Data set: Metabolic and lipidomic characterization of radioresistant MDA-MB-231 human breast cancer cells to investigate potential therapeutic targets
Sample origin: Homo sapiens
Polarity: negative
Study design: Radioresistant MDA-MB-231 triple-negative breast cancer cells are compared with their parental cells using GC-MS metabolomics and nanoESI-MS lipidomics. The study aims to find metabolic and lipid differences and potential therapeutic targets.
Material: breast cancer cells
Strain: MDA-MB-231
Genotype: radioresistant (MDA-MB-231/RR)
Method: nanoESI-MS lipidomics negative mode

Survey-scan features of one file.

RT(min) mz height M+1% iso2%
0.42 656.2 2.8e3 - -
0.42 861.7 2.6e3 - -
0.43 719.6 5.1e3 - -
0.43 784.8 4.7e3 - -
0.43 630.7 4.1e3 - -
0.43 599.9 3.9e3 - -
0.43 1041.2 3.2e3 - -
0.43 604.9 3.0e3 - -
0.43 512.2 2.9e3 - -
0.43 816.3 2.9e3 - -
0.43 757.6 2.9e3 - -
0.43 820.6 2.8e3 - -
0.43 601.3 2.6e3 - -
0.43 648.2 2.6e3 - -
0.43 612.5 6.3e3 - -
0.43 790.2 5.4e3 - -
0.43 758.1 4.7e3 - -
0.43 750.5 4.3e3 - -
0.43 550.9 3.7e3 - -
0.43 639.2 2.7e3 - -
0.43 641.0 2.6e3 - -
0.43 811.4 2.5e3 - -
0.43 1068.0 3.1e3 - -
0.43 844.7 2.5e3 - -
0.43 766.3 2.5e3 - -
0.43 767.6 2.5e3 - -
0.43 1025.5 2.4e3 - -
0.43 606.9 6.6e3 - -
0.43 511.2 5.8e3 35 -
0.43 558.3 5.7e3 - -
0.43 577.8 5.6e3 - -
0.43 775.5 3.9e3 - -
0.43 806.0 3.5e3 - -
0.43 617.2 3.3e3 - -
0.44 1065.5 3.7e3 - -
0.44 804.2 2.7e3 - -
0.44 790.4 5.8e3 - -
0.44 595.1 5.6e3 - -
0.44 758.2 4.7e3 - -
0.44 632.8 4.2e3 - -
0.44 580.5 3.8e3 - -
0.44 716.6 3.6e3 - -
0.44 883.6 3.5e3 - -
0.44 634.0 3.3e3 - -
0.44 783.5 3.3e3 - -
0.44 720.6 2.9e3 - -
0.44 1012.5 2.8e3 - -
0.44 509.4 4.6e3 - -
0.44 630.9 3.9e3 - -
0.44 1062.8 3.2e3 - -
0.44 776.5 3.2e3 - -
0.44 792.4 3.0e3 - -
0.44 773.6 2.6e3 - -
0.44 778.5 2.5e3 - -
0.44 616.0 6.5e3 - -
0.44 579.0 3.7e3 - -
0.44 666.1 2.8e3 - -
0.44 624.5 2.5e3 - -
0.44 606.5 4.8e3 - -
0.44 533.0 3.5e3 - -
0.44 636.2 3.4e3 - -
0.44 643.1 2.8e3 - -
0.44 775.8 2.6e3 - -
0.44 1043.0 2.5e3 - -
0.45 1066.8 4.3e3 - -
0.45 595.6 2.9e3 - -
0.45 1061.1 2.9e3 - -
0.45 1011.7 2.5e3 - -
0.45 718.5 5.8e3 - -
0.45 633.5 3.6e3 - -
0.45 861.5 3.3e3 - -
0.45 657.0 2.6e3 - -
0.45 636.8 2.6e3 - -
0.45 607.5 4.9e3 - -
0.45 579.2 4.1e3 - -
0.45 597.2 3.7e3 - -
0.45 615.0 3.5e3 - -
0.45 1058.5 2.7e3 - -
0.45 666.2 2.6e3 - -
0.45 864.7 2.5e3 - -
0.45 523.1 2.5e3 - -
0.45 613.7 5.0e3 - -
0.45 722.6 4.0e3 - -
0.45 810.7 3.5e3 - -
0.45 599.2 3.3e3 - -
0.45 549.2 3.0e3 - -
0.45 640.4 2.9e3 - -
0.45 745.6 2.8e3 - -
0.45 588.7 4.4e3 - -
0.45 559.6 4.2e3 - -
0.45 511.3 4.0e3 - -
0.45 888.6 3.6e3 - -
0.45 1037.2 3.1e3 - -
0.45 832.0 3.0e3 - -
0.46 596.4 5.3e3 - -
0.46 595.2 4.8e3 - -
0.46 589.9 4.4e3 - -
0.46 1063.6 3.8e3 93 -
0.46 510.1 3.2e3 - -
0.46 1086.3 2.7e3 - -
0.46 773.5 2.5e3 - -
0.46 580.4 4.7e3 - -
0.46 557.3 4.3e3 - -
0.46 1067.6 4.2e3 - -
0.46 819.6 3.5e3 - -
0.46 775.2 2.7e3 - -
0.46 557.2 5.4e3 - -
0.46 805.4 3.8e3 - -
0.46 1042.5 3.5e3 - -
0.46 624.1 3.2e3 - -
0.46 569.3 3.1e3 - -
0.46 540.0 3.5e3 - -
0.46 578.8 3.3e3 - -
0.46 834.7 3.2e3 - -
0.46 832.7 3.0e3 - -
0.46 862.5 2.7e3 - -
0.46 1010.5 2.6e3 - -
0.46 638.6 2.5e3 - -
0.47 835.6 4.8e3 80 -
0.47 568.1 4.8e3 - -
0.47 805.4 3.7e3 - -
0.47 744.6 3.3e3 - -
0.47 1058.9 3.0e3 76 -
0.47 751.4 2.9e3 - -
0.47 763.0 2.6e3 - -
0.47 643.1 2.6e3 - -
0.47 588.1 5.4e3 - -
0.47 863.6 4.7e3 - -
0.47 615.2 3.6e3 - -
0.47 838.4 3.1e3 - -
0.47 793.4 2.9e3 - -
0.47 1041.9 2.4e3 - -
0.47 507.1 2.4e3 - -
0.47 612.3 6.4e3 - -
0.47 886.6 6.2e3 89 -
0.47 721.5 3.4e3 - -
0.47 719.2 2.7e3 - -
0.47 623.4 2.6e3 - -
0.47 554.3 2.4e3 - -
0.47 592.1 5.1e3 - -
0.47 606.5 4.7e3 - -
0.47 818.0 3.2e3 - -
0.47 569.2 2.6e3 - -
0.47 837.5 2.5e3 - -
0.47 808.5 5.2e3 - -
0.47 548.9 3.1e3 - -
0.47 889.5 3.0e3 - -
0.47 1038.7 3.0e3 - -
0.47 639.9 2.9e3 - -
0.47 1092.7 2.7e3 78 -
0.47 1088.5 2.6e3 - -
0.48 758.4 4.5e3 - -
0.48 783.5 4.0e3 - -
0.48 641.3 3.1e3 - -
0.48 636.5 3.0e3 65 -
0.48 508.3 3.0e3 - -
0.48 831.6 3.0e3 - -
0.48 619.0 2.5e3 - -
0.48 1090.4 2.4e3 - -
0.48 609.8 6.4e3 - -
0.48 556.9 4.8e3 - -
0.48 632.1 4.6e3 - -
0.48 639.2 2.6e3 - -
0.48 1072.7 2.5e3 - -
0.48 808.3 4.9e3 - -
0.48 591.1 3.8e3 - -
0.48 723.5 3.6e3 - -
0.48 831.5 3.6e3 - -
0.48 556.2 3.2e3 - -
0.48 792.6 3.2e3 - -
0.48 577.3 3.1e3 - -
0.48 642.0 2.8e3 - -
0.48 1069.1 2.4e3 - -
0.48 887.6 6.5e3 - -
0.48 578.3 6.1e3 - -
0.48 568.2 5.9e3 - -
0.48 551.1 3.8e3 - -
0.48 634.9 2.7e3 - -
0.48 642.2 2.5e3 - -
0.48 774.7 2.5e3 - -
0.48 539.0 6.4e3 - -
0.48 534.3 4.4e3 - -
0.48 632.7 4.0e3 - -
0.48 1037.6 3.6e3 - -
0.48 750.5 3.5e3 - -
0.48 599.1 3.4e3 - -
0.48 533.0 3.4e3 - -
0.48 1064.1 3.0e3 - -
0.48 600.9 2.8e3 - -
0.48 812.4 2.4e3 - -
0.49 509.1 5.9e3 - -
0.49 556.7 5.1e3 - -
0.49 508.8 4.9e3 50 -
0.49 581.0 4.1e3 - -
0.49 720.5 2.6e3 - -
0.49 809.8 3.9e3 - -
0.49 641.2 3.4e3 - -
0.49 1043.3 2.6e3 - -
0.49 596.8 2.6e3 - -
0.49 592.3 5.1e3 - -
